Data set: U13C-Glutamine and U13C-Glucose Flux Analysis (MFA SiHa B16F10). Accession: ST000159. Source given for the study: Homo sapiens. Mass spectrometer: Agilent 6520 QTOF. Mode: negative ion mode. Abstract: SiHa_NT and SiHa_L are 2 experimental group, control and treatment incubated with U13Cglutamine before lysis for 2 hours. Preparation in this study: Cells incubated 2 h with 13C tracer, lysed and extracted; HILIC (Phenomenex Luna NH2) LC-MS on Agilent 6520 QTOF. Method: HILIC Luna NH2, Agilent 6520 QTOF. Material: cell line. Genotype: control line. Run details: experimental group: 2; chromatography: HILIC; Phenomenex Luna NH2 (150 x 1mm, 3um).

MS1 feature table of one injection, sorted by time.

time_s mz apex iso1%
1720 318.888 1.9e3 -
1720 433.285 1.1e3 -
1721 494.959 9.7e2 -
1722 367.244 3.3e3 -
1723 553.194 1.8e3 43
1723 465.143 1.7e3 -
1723 475.296 1.1e3 -
1723 477.844 1.1e3 -
1724 194.937 2.7e3 -
1724 333.268 2.5e3 -
1724 193.057 1.8e3 -
1724 602.235 1.6e3 -
1724 369.242 1.4e3 -
1724 291.102 9.7e2 -
1725 638.210 1.8e3 49
1726 325.028 1.2e3 -
1726 768.551 1.0e3 53
1726 330.293 1.0e3 -
1726 209.067 9.6e2 -
1727 261.127 1.1e3 -
1728 660.201 1.5e3 -
1728 763.171 1.1e3 -
1729 192.068 1.7e3 -
1729 318.149 1.4e3 -
1729 639.208 1.1e3 -
1729 835.532 1.0e3 -
1730 494.954 1.2e3 -
1730 883.532 1.1e3 -
1730 461.292 1.1e3 -
1731 150.935 1.1e3 -
1732 820.588 1.1e3 -
1732 279.162 9.8e2 -
1733 659.198 2.8e3 -
1734 233.043 1.4e3 -
1734 407.262 1.3e3 -
1734 330.295 1.2e3 -
1734 789.545 1.2e3 -
1735 177.040 2.1e3 -
1735 517.092 1.2e3 -
1735 192.905 1.0e3 -
1736 287.911 1.2e3 -
1737 447.273 1.0e3 -
1738 306.076 2.0e3 -
1738 473.286 1.0e3 -
1738 494.961 9.8e2 -
1740 274.880 2.7e3 -
1740 150.938 1.3e3 -
1741 194.931 2.6e3 -
1741 267.147 2.1e3 -
1741 265.002 1.2e3 -
1741 330.992 1.2e3 -
1741 413.873 1.1e3 -
1741 268.153 1.0e3 -
1741 719.211 9.7e2 -
1741 661.201 9.6e2 -
1742 465.149 1.5e3 -
1744 433.289 1.1e3 -
1744 442.133 9.5e2 -
1746 196.994 1.1e3 -
1747 195.033 1.6e3 -
1747 249.026 1.3e3 -
1747 257.925 1.3e3 -
1747 517.089 1.2e3 -
1748 364.888 1.2e3 -
1749 864.558 9.9e2 -
1750 838.544 1.2e3 83
1751 210.928 3.4e3 -
1751 673.251 9.8e2 -
1752 253.021 2.0e3 -
1752 494.952 1.1e3 -
1752 259.921 9.6e2 -
1753 208.071 1.9e3 -
1753 293.176 9.8e2 -
1754 835.534 1.8e3 -
1754 432.260 1.3e3 -
1755 838.550 1.4e3 -
1755 134.973 1.1e3 -
1756 353.856 1.1e3 -
1757 834.533 1.0e3 -
1757 330.991 1.0e3 -
1757 399.861 9.5e2 -
1758 494.959 1.1e3 -
1758 752.558 1.0e3 -
1758 837.544 1.0e3 -
1759 285.047 2.2e3 -
1759 747.558 1.4e3 -
1759 864.568 1.0e3 -
1760 257.924 1.5e3 -
1760 861.549 1.2e3 -
1760 455.834 1.1e3 -
1761 911.564 1.2e3 63
1761 279.161 1.0e3 -
1761 265.008 9.5e2 -
1763 889.565 1.3e3 62
1764 1010.026 2.9e3 -
1764 836.542 1.7e3 -
1764 1024.010 1.6e3 -
1764 969.001 1.4e3 -
1764 409.239 1.4e3 -
1764 334.145 1.1e3 -
1765 1031.979 3.3e3 33
1765 807.993 2.3e3 -
1765 465.149 1.5e3 -
1765 407.158 1.0e3 -
1766 209.065 1.0e3 -
1767 361.190 9.5e2 -
1769 157.122 1.8e3 -
1769 270.882 1.1e3 -
1770 1015.990 3.6e3 24
1770 880.022 3.2e3 21
1770 1030.012 3.0e3 22
1770 940.003 2.4e3 -
1770 1148.202 2.4e3 33
1770 866.006 2.0e3 28
1770 253.017 1.7e3 -
1770 1186.148 1.7e3 40
1770 1078.124 1.7e3 -
1770 605.997 1.7e3 -
1770 306.077 1.5e3 -
1770 1092.134 1.5e3 -
1770 1190.239 1.4e3 -
1770 1162.215 1.4e3 -
1770 1174.212 1.1e3 -
1770 431.086 1.1e3 -
1770 261.123 1.1e3 -
1770 815.482 1.1e3 -
1770 241.216 1.1e3 -
1770 141.016 1.0e3 -
1770 277.122 9.7e2 -
1772 249.032 1.3e3 -
1772 254.906 1.0e3 -
1773 918.520 1.6e3 -
1773 367.246 1.2e3 -
1773 413.873 1.1e3 -
1774 996.497 1.6e3 -
1774 137.937 1.2e3 -
1774 413.855 9.8e2 -
1776 177.039 1.9e3 -
1776 747.554 1.8e3 -
1777 356.994 2.2e3 -
1777 294.889 1.7e3 -
1777 432.263 1.0e3 -
1777 291.102 1.0e3 -
1778 253.019 2.0e3 -
1778 330.291 2.0e3 -
1778 770.569 1.6e3 -
1778 750.537 1.3e3 54
1778 997.499 1.1e3 -
1778 748.547 1.1e3 -
1779 234.922 2.3e3 -
1779 465.146 1.6e3 -
1779 354.854 1.1e3 -
1780 146.028 1.9e3 -
1780 919.524 1.2e3 -
1780 265.005 1.1e3 -
1782 150.934 1.2e3 -
1782 795.311 1.2e3 -
1783 285.045 1.7e3 28
1783 416.873 1.0e3 -
1784 267.147 1.8e3 -
1785 249.030 1.4e3 -
1786 134.973 1.3e3 -
1786 228.203 9.5e2 -
1787 270.883 1.2e3 -
1787 176.930 9.5e2 -
1788 150.937 1.0e3 -
1789 444.966 9.6e2 -
1790 440.876 1.2e3 -
1791 746.559 2.6e3 -
1791 771.574 9.4e2 -
1793 173.076 1.2e3 -
1794 864.569 1.3e3 61
1794 752.568 1.0e3 -
1795 120.039 1.1e3 -
1796 257.927 1.1e3 -
1797 465.145 1.4e3 -
1797 176.928 9.5e2 -
1799 434.971 1.7e3 -
1799 866.575 1.0e3 -
1801 863.566 2.6e3 -
1801 138.937 1.0e3 -
1802 325.028 1.4e3 -
1802 195.033 1.3e3 -
1805 870.620 1.2e3 -
1805 257.923 9.5e2 -
1807 202.053 9.7e2 -
1809 132.937 1.0e3 -
1809 141.016 1.0e3 -
1810 793.309 3.0e3 67
1810 829.286 2.3e3 -
1810 789.548 1.5e3 -
1812 831.285 1.5e3 -
1813 210.927 3.0e3 -
1813 288.909 2.1e3 -
1813 176.930 1.1e3 -
1814 996.502 9.9e2 -
1815 291.099 1.1e3 -
1816 788.544 2.7e3 -
1817 795.309 1.4e3 39
1817 830.288 1.3e3 -
